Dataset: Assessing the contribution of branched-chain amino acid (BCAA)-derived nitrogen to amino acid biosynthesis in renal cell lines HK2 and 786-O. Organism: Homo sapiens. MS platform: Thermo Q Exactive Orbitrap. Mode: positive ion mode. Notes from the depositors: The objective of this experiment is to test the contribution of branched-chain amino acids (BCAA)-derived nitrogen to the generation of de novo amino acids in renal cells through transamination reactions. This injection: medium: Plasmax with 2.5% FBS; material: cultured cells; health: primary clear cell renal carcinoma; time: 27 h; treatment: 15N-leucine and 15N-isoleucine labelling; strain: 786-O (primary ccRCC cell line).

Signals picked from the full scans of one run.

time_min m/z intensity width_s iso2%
1.76 177.112 2.4e6 11 -
1.76 316.196 2.3e6 8 -
1.76 319.136 2.2e6 5 -
1.76 275.109 2.2e6 6 -
1.76 356.191 2.1e6 6 -
1.76 202.155 2.1e6 6 -
1.76 231.133 2.0e6 9 -
1.76 210.110 2.0e6 6 -
1.76 286.273 1.9e6 6 -
1.76 142.122 1.8e6 6 -
1.76 217.117 1.8e6 11 -
1.76 242.149 1.7e6 10 -
1.76 272.149 1.6e6 8 -
1.76 400.217 1.6e6 5 -
1.76 246.133 1.6e6 14 -
1.76 258.133 1.6e6 11 -
1.76 274.164 1.5e6 15 -
1.76 300.289 1.5e6 8 -
1.76 338.180 1.5e6 9 -
1.76 276.180 1.5e6 10 -
1.76 344.191 1.5e6 5 -
1.76 184.169 1.5e6 6 -
1.76 241.104 1.5e6 5 -
1.76 341.180 1.4e6 5 -
1.76 89.060 1.4e6 28 -
1.76 254.159 1.4e6 10 -
1.76 363.162 1.4e6 5 -
1.76 276.144 1.2e6 15 -
1.76 292.175 1.2e6 11 -
1.76 359.290 1.2e6 6 -
1.76 269.159 1.1e6 5 -
1.76 219.122 1.0e6 10 -
1.76 294.190 1.0e6 5 -
1.76 272.160 9.5e5 10 -
1.76 306.190 7.7e5 9 -
1.76 288.143 6.8e5 14 -
1.79 252.131 2.4e6 6 -
1.79 201.123 2.3e6 16 -
1.79 174.112 2.2e6 10 -
1.79 323.010 2.1e6 10 -
1.79 312.164 1.4e6 6 -
1.79 286.126 1.3e6 19 -
1.79 281.158 1.3e6 6 -
1.79 162.058 1.1e6 8 -
1.79 291.020 9.6e5 9 -
1.79 304.175 9.6e5 15 -
1.79 200.128 9.5e5 21 -
1.79 167.106 9.1e5 20 -
1.79 234.133 8.9e5 28 -
1.79 189.123 8.1e5 10 -
1.79 310.149 7.7e5 23 -
1.79 123.080 7.7e5 11 -
1.79 153.091 7.5e5 9 -
1.81 231.083 3.1e6 6 -
1.81 344.992 2.3e6 13 -
1.81 210.133 2.0e6 8 -
1.81 260.149 1.9e6 26 -
1.81 247.012 1.9e6 19 -
1.81 156.102 1.6e6 11 -
1.81 123.096 1.6e6 6 -
1.81 90.967 1.5e6 28 -
1.81 297.025 1.5e6 34 -
1.81 216.134 1.3e6 14 -
1.81 259.201 9.6e5 8 -
1.81 173.128 9.2e5 11 -
1.81 225.133 8.2e5 9 -
1.81 175.096 8.2e5 24 -
1.81 264.039 8.0e5 11 -
1.81 229.118 6.3e5 32 -
1.81 266.172 6.1e5 29 -
1.83 232.061 2.4e6 7 -
1.83 108.977 1.9e6 33 -
1.83 228.122 1.5e6 38 -
1.83 291.154 1.5e6 24 -
1.83 196.052 1.3e6 7 -
1.83 272.196 1.0e6 7 -
1.83 203.102 9.4e5 9 -
1.83 250.128 9.2e5 9 -
1.83 313.020 8.0e5 22 -
1.83 159.112 5.9e5 30 -
1.83 255.120 5.0e5 24 -
1.85 244.117 2.6e6 10 -
1.85 260.196 9.5e5 6 -
1.85 247.177 8.4e5 10 -
1.85 175.107 8.1e5 10 -
1.85 330.993 7.9e5 6 -
1.85 313.142 7.9e5 5 -
1.85 187.107 6.2e5 36 -
1.87 326.173 2.4e6 10 -
1.87 452.155 1.6e6 9 -
1.87 307.015 1.5e6 9 -
1.87 197.063 1.4e6 8 -
1.87 426.073 1.3e6 6 -
1.87 306.122 7.9e5 6 -
1.87 290.120 7.5e5 9 -
1.87 404.995 6.9e5 10 -
1.87 157.170 5.3e5 37 -
1.89 259.072 3.3e6 8 -
1.89 234.019 2.6e6 8 -
1.89 317.254 2.2e6 10 -
1.89 437.155 2.1e6 6 -
1.89 524.053 1.3e6 6 -
1.89 464.050 1.2e6 8 -
1.89 139.017 1.0e6 13 -
1.89 385.163 9.9e5 6 -
1.89 86.060 9.9e5 30 -
1.89 346.244 9.8e5 9 -
1.89 155.117 9.4e5 11 -
1.89 407.151 8.8e5 5 -
1.89 254.116 8.1e5 5 -
1.89 416.083 7.8e5 5 -
1.89 177.054 6.5e5 18 -
1.89 304.158 6.0e5 5 -
1.89 233.914 5.8e5 5 -
1.89 184.096 5.3e5 5 -
1.89 514.393 4.4e5 5 -
1.91 101.071 2.5e6 18 -
1.91 146.165 2.4e6 15 -
1.91 185.128 1.9e6 13 -
1.91 345.086 9.4e5 9 -
1.91 317.217 7.9e5 10 -
1.91 430.070 6.9e5 14 -
1.91 88.075 6.5e5 42 -
1.91 227.106 6.4e5 9 -
1.91 432.067 5.4e5 10 -
1.93 234.076 2.4e6 15 -
1.93 100.112 1.8e6 45 -
1.93 141.113 1.6e6 19 -
1.93 165.075 1.5e6 9 -
1.93 262.128 5.5e5 26 -
1.93 288.191 5.4e5 10 -
1.93 290.170 4.8e5 9 -
1.95 187.057 1.5e6 9 -
1.95 182.102 1.4e6 10 -
1.97 207.058 2.4e6 25 -
1.97 111.066 1.0e6 40 -
1.97 413.265 5.8e5 15 -
1.97 349.074 4.9e5 14 -
1.97 167.079 4.6e5 12 -
2.00 305.251 8.4e5 49 -
2.00 227.088 6.7e5 22 -
2.00 397.298 4.1e5 15 -
2.00 192.101 3.7e5 7 -
2.00 364.195 3.6e5 9 -
2.00 163.123 3.5e5 9 -
2.02 128.953 6.7e5 15 -
2.02 179.073 3.6e5 12 -
2.02 229.002 3.5e5 9 -
2.02 225.090 3.3e5 7 -
2.04 117.102 1.7e6 28 -
2.04 130.086 1.7e6 44 -
2.04 262.989 8.2e5 24 -
2.04 206.027 7.8e5 22 -
2.04 253.154 6.0e5 25 -
2.04 238.116 4.7e5 12 -
2.04 186.100 4.3e5 9 -
2.04 207.142 4.0e5 16 -
2.06 168.123 2.9e6 28 -
2.06 127.086 7.9e5 27 -
2.06 268.973 6.7e5 24 -
2.06 232.190 4.2e5 15 -
2.06 238.107 3.3e5 6 -
2.06 116.982 3.3e5 9 -
2.08 326.377 2.9e6 23 -
2.08 216.123 1.5e6 33 -
2.08 223.053 4.6e5 15 -
2.08 107.070 3.7e5 27 -
2.10 284.971 4.5e5 12 -
2.10 534.311 4.3e5 17 -
2.10 326.217 4.1e5 19 -
2.10 164.079 3.9e5 9 -
2.10 218.149 3.9e5 25 -
2.10 198.185 2.6e5 27 -
2.12 134.993 1.9e6 17 -
2.12 192.086 1.7e6 40 -
2.12 334.080 1.1e6 19 -
2.12 235.009 6.0e5 7 -
2.12 205.118 5.5e5 25 -
2.12 562.844 3.9e5 14 -
2.14 153.003 1.8e6 15 -
2.14 483.009 1.5e6 11 -
2.14 232.016 9.2e5 19 -
2.14 142.097 8.9e5 37 -
2.14 287.123 7.9e5 10 -
2.14 327.380 7.5e5 19 -
2.14 485.005 3.4e5 10 -
2.14 176.074 3.2e5 5 -
2.16 451.037 8.1e5 9 -
2.16 330.993 6.0e5 15 -
2.16 173.010 5.9e5 15 -
2.16 118.032 5.2e5 12 -
2.16 287.159 4.6e5 15 -
2.16 290.120 3.9e5 14 -
2.16 211.082 3.6e5 15 -
2.18 105.037 2.3e6 16 -
2.18 426.073 1.3e6 12 -
2.18 87.026 1.1e6 15 -
2.18 199.045 9.8e5 15 -
2.18 407.151 3.0e5 10 -
2.20 448.055 2.9e6 12 15
